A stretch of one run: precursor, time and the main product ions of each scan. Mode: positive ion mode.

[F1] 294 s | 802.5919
strong (>30%): 784.583 802.593
medium (5-30%): 184.073 369.353

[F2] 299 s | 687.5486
strong (>30%): 184.073 627.317 645.327 687.540
medium (5-30%): 646.300
weak (<5%): 369.352 370.353 515.366 597.313 670.478

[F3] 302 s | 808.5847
strong (>30%): 790.573 808.581
medium (5-30%): 184.073
weak (<5%): 749.514 773.550

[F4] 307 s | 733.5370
strong (>30%): 369.351 383.329 677.297 733.544
medium (5-30%): 184.074 307.104 365.191 471.127
weak (<5%): 370.354 506.359 532.326 631.388 675.531 715.525 715.563

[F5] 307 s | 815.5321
strong (>30%): 219.174 797.584
medium (5-30%): 184.075 185.077 413.270 580.335 658.385 755.524 798.505
weak (<5%): 812.976

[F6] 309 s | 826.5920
strong (>30%): 808.584 826.593
medium (5-30%): 184.073

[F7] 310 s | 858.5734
strong (>30%): 858.575
medium (5-30%): 184.073 800.577 840.553
weak (<5%): 59.062 369.357 675.541 782.542 799.537 808.575 826.600 832.571 840.628 841.455 841.545

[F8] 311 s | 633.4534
strong (>30%): 383.332

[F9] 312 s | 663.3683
strong (>30%): 663.362
medium (5-30%): 59.065 369.357 603.289
weak (<5%): 576.453

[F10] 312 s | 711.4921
strong (>30%): 655.319 711.492
medium (5-30%): 59.063 369.348 431.141 581.223 637.303 693.442
weak (<5%): 370.360 449.146 637.333 651.110 655.374 693.504

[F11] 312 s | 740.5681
strong (>30%): 184.073 350.341 369.356 581.394 722.521 740.576
medium (5-30%): 349.199 359.260 367.345 383.329 411.310 467.281 491.407 589.475 589.493 705.513 705.545 723.509

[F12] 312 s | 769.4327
strong (>30%): 368.337 369.350 383.327 384.334 734.538 752.547 769.429
medium (5-30%): 367.338 370.355 440.307 478.286 590.479 610.412 716.530 716.566 751.567 752.437 767.099

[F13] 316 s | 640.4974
strong (>30%): 369.352 605.474 623.315
medium (5-30%): 293.212 313.272 367.247 510.191 511.192 567.250 623.477 623.497 640.493
weak (<5%): 250.178 623.374

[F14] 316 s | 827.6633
strong (>30%): 809.586
medium (5-30%): 184.073
weak (<5%): 185.076

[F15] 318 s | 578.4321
strong (>30%): 367.331 385.340 578.438
medium (5-30%): 59.064 117.056 159.098 383.329 384.329 518.421 537.368 543.436
weak (<5%): 99.043 159.107 369.341 371.328

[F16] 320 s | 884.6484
strong (>30%): 808.584 826.596
medium (5-30%): 184.074
weak (<5%): 822.515 866.563

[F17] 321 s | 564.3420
strong (>30%): 219.174 346.177 564.343
medium (5-30%): 260.164
weak (<5%): 203.143 217.159 355.071 367.333 371.105 413.327 529.384 546.540 547.394

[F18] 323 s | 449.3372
strong (>30%): 59.063 449.342
medium (5-30%): 333.174 419.242 432.357
weak (<5%): 59.087 149.024 432.339

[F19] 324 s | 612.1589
strong (>30%): 223.066 281.052 297.081 355.070 595.145 595.354 612.166
medium (5-30%): 73.052 244.124 299.064 363.171 367.330 369.356 385.349 419.245 487.051 489.063 594.444

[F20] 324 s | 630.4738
strong (>30%): 369.351 630.476
medium (5-30%): 371.103 612.446 613.461
weak (<5%): 135.115 148.123 193.187 223.068 244.127 325.286 370.362 371.362 373.106 589.181 595.475 613.505

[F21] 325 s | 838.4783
strong (>30%): 431.351 820.591 838.486
medium (5-30%): 184.073
weak (<5%): 655.503 655.524 665.514 666.530 803.558 808.592 809.573 821.630 827.603

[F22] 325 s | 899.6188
strong (>30%): 899.618
medium (5-30%): 453.332 837.543 864.585
weak (<5%): 369.350 371.366 598.503 621.286 718.575 794.607 826.607 839.488 840.517 841.593 881.556 881.592 881.637 882.644

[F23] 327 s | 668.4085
strong (>30%): 595.321 651.381
medium (5-30%): 159.081 215.143 231.078 253.126 369.354 493.391 533.424 539.254 623.337 633.501 651.465 668.402
weak (<5%): 287.140 309.183 650.481

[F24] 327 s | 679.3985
strong (>30%): 679.395
medium (5-30%): 340.358 621.345
weak (<5%): 59.063 184.070 310.166 369.355 370.364 383.328 619.447 662.485

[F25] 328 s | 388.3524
strong (>30%): 388.355
medium (5-30%): 111.047 129.054 259.180 353.236 371.315
weak (<5%): 71.086 88.112 101.062 147.063 347.367 353.181

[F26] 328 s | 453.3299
strong (>30%): 453.334
medium (5-30%): 187.036
weak (<5%): 88.112 102.125 240.157 418.303 435.376 436.371

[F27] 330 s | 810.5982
strong (>30%): 792.589 810.597
medium (5-30%): 184.073

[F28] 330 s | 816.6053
strong (>30%): 798.599 816.601
medium (5-30%): 184.073
weak (<5%): 219.177

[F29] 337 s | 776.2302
strong (>30%): 355.070 371.102 776.232
medium (5-30%): 223.063 281.051 297.082 341.019 429.090 445.120 503.107 519.143 741.198
weak (<5%): 267.000 299.061 359.027 389.113 593.455 717.450

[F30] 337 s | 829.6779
strong (>30%): 811.598
medium (5-30%): 184.073
weak (<5%): 185.077

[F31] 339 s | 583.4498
strong (>30%): 219.177 369.356 383.328 523.376
medium (5-30%): 149.125 215.105 215.121 215.183 259.234 370.356 384.326 385.349 565.462

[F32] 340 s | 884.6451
strong (>30%): 808.580 826.592 884.632
medium (5-30%): 184.073

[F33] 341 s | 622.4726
strong (>30%): 622.481
medium (5-30%): 184.066 367.341 369.350 509.180 510.181 510.189 566.237 566.258 587.475 604.455 604.477 605.451 605.473
weak (<5%): 184.095 224.051 297.123 454.124

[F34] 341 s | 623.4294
strong (>30%): 623.429
medium (5-30%): 255.085 369.357 383.329 588.475
weak (<5%): 88.112 184.074 383.305 567.235

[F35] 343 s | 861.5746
strong (>30%): 219.174 631.323 861.575
medium (5-30%): 217.160 468.212 519.200 524.275 575.266 630.318 686.383 687.384 742.445 743.447 760.468 770.507 844.552
weak (<5%): 163.112 626.377

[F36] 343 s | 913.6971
strong (>30%): 808.583 826.597
medium (5-30%): 184.073 913.708
weak (<5%): 855.548

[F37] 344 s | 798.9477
strong (>30%): 391.286 780.547
medium (5-30%): 149.023 167.035 184.072 261.149 279.160 367.340 369.351 465.289 605.476 703.498 745.537 763.546 780.590
weak (<5%): 71.086 113.134 352.361

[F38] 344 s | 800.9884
strong (>30%): 219.175
medium (5-30%): 784.526

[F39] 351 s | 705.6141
strong (>30%): 184.074 185.077
medium (5-30%): 186.078 687.569

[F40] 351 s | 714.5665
strong (>30%): 184.074 666.486 703.577 714.560
medium (5-30%): 369.351 502.502 520.507 542.487 704.586
weak (<5%): 219.176 255.148 502.483 685.034

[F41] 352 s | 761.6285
strong (>30%): 703.575
medium (5-30%): 184.073 761.617

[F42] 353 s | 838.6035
strong (>30%): 780.551
medium (5-30%): 184.073 820.621

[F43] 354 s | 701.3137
strong (>30%): 184.073 666.519
medium (5-30%): 339.285 369.351 369.375 370.350 383.329 385.342 549.413 550.394 648.527 666.545 683.516 683.540 684.484 684.514 699.325
weak (<5%): 119.090

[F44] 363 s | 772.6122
strong (>30%): 369.353 719.562
medium (5-30%): 184.074 185.078 333.207 351.217 367.337 701.550 737.572
weak (<5%): 369.229 370.358 371.362

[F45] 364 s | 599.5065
strong (>30%): 370.352 599.503
medium (5-30%): 298.244 369.352 597.579
weak (<5%): 81.071 95.087 161.139 215.175 230.119 243.211 317.255 371.359 383.334 384.330 398.389 564.490 582.458

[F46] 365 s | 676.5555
strong (>30%): 339.287 616.175 641.511
medium (5-30%): 285.222 313.276 369.351 623.502
weak (<5%): 131.089 307.117 311.235 337.276 359.266 385.271 557.158 640.495

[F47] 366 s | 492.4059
strong (>30%): 102.129 251.046 307.110 363.172 419.236 475.298 492.399
medium (5-30%): 363.194 411.096
weak (<5%): 325.211

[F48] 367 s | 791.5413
strong (>30%): 369.353 370.354 791.537
medium (5-30%): 184.073 404.387 405.390 733.555
weak (<5%): 387.380 401.203 423.197 732.534 733.618 754.534 756.558 756.585 758.574 759.578 774.555

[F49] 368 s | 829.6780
strong (>30%): 646.487 770.480
medium (5-30%): 184.074 624.505 645.483 769.478

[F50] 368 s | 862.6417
strong (>30%): 845.550 862.637
medium (5-30%): 184.073 770.468 809.611 829.564 844.625
weak (<5%): 369.360 545.390 553.370 571.386 646.484 802.548 802.583 827.585 827.622 827.655 845.485

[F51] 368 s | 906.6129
strong (>30%): 629.549
medium (5-30%): 807.584 862.526 871.672 888.650 889.575 906.611
weak (<5%): 643.457 806.573 846.523 889.655

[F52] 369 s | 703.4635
strong (>30%): 184.073 703.454
medium (5-30%): 668.534
weak (<5%): 340.298 383.330 384.338 385.336 650.525 685.549

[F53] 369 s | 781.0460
strong (>30%): 781.053
medium (5-30%): 184.073 478.332 550.328 623.506
weak (<5%): 469.812 516.511 534.522 550.354 561.401 601.522 623.400 652.937 717.591 721.479 727.556 732.550 755.530

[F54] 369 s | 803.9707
strong (>30%): 184.075 413.266 782.577 783.574
medium (5-30%): 185.075 369.353 370.358 603.549 621.495 745.495 768.589 784.578 785.596 786.599
weak (<5%): 220.179 382.201 750.517 786.548

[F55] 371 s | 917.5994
strong (>30%): 917.608
medium (5-30%): 219.174 362.181 799.508 799.535 857.532
weak (<5%): 184.081 307.119 346.172 564.341 631.326 687.387 782.562 857.564 859.609 864.653 882.684 914.729

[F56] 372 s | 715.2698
strong (>30%): 184.075 369.352 370.351 383.318 383.334
medium (5-30%): 161.137 325.340 347.197

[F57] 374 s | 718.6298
strong (>30%): 184.074 185.077
medium (5-30%): 700.582
weak (<5%): 125.000 716.285

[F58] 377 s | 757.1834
strong (>30%): 184.074 369.350
medium (5-30%): 185.070 367.330 370.361 478.326 496.328 534.525 628.933
weak (<5%): 458.239

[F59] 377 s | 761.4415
strong (>30%): 184.074 185.077 186.078
medium (5-30%): 759.138
weak (<5%): 187.081

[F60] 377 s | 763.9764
strong (>30%): 579.532
medium (5-30%): 184.073 185.077 186.079
weak (<5%): 187.081

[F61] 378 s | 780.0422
strong (>30%): 184.074 758.568 759.571 760.573
medium (5-30%): 185.077

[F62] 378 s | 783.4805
strong (>30%): 184.074 185.077
medium (5-30%): 125.000 781.055

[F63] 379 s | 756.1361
strong (>30%): 184.074 369.350 370.356
medium (5-30%): 147.120 333.207 334.208 335.218 367.334 368.338 371.356 703.568 720.557 720.584
weak (<5%): 185.075 384.349 685.561 721.568 739.577

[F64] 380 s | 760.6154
strong (>30%): 184.074 185.077
medium (5-30%): 125.001 186.078 758.133

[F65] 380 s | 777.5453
strong (>30%): 777.541
medium (5-30%): 478.328 502.327 575.501
weak (<5%): 184.073 369.353 370.354 478.258 502.259 503.334 521.300 637.423 649.425 664.266 737.445 758.565 759.576 760.573

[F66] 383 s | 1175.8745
strong (>30%): 758.569 784.584 785.588 808.583 809.593
medium (5-30%): 184.073 759.573 760.575 782.568 783.569 786.602 807.575
weak (<5%): 806.558 810.613

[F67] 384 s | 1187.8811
strong (>30%): 758.570 784.584 785.589 808.585 809.587
medium (5-30%): 184.075 747.500 759.574 760.579 782.567 783.577 806.565 807.566 807.588 810.596 832.576
weak (<5%): 747.569 786.594

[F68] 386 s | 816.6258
strong (>30%): 758.569
medium (5-30%): 184.073

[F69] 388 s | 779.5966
strong (>30%): 580.536 758.568 779.586
medium (5-30%): 184.073 369.351 370.354 579.536 726.552 744.571 759.572 762.559
weak (<5%): 590.487 761.583

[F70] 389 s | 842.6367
strong (>30%): 784.585 842.636
medium (5-30%): 184.073

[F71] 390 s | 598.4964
strong (>30%): 369.353 538.423
medium (5-30%): 170.081 230.139
weak (<5%): 135.117 147.116 149.133 161.132 203.181 233.225 243.210 273.260 581.458

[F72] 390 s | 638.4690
strong (>30%): 369.350 621.308
medium (5-30%): 335.178 453.122 509.187 565.245
weak (<5%): 271.204

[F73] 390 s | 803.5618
strong (>30%): 803.570
medium (5-30%): 369.352 370.354 413.264 785.581
weak (<5%): 184.073 478.327 502.322 504.345 528.334 601.523 662.440 675.444 758.550 768.554 768.590 782.556 786.578

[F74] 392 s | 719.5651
strong (>30%): 719.574
medium (5-30%): 184.074 369.353
weak (<5%): 147.118 161.133 185.078 333.207 351.217 701.553

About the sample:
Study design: Plasma metabolomics of high and low capacity running rats fed ad libitum or calorie restricted (40%) for one year. Animals were sampled fed or fasted. The aim is to link caloric restriction effects to intrinsic oxidative capacity.
Run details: method: reversed phase LC-QTOF; run type: pooled QC
Project: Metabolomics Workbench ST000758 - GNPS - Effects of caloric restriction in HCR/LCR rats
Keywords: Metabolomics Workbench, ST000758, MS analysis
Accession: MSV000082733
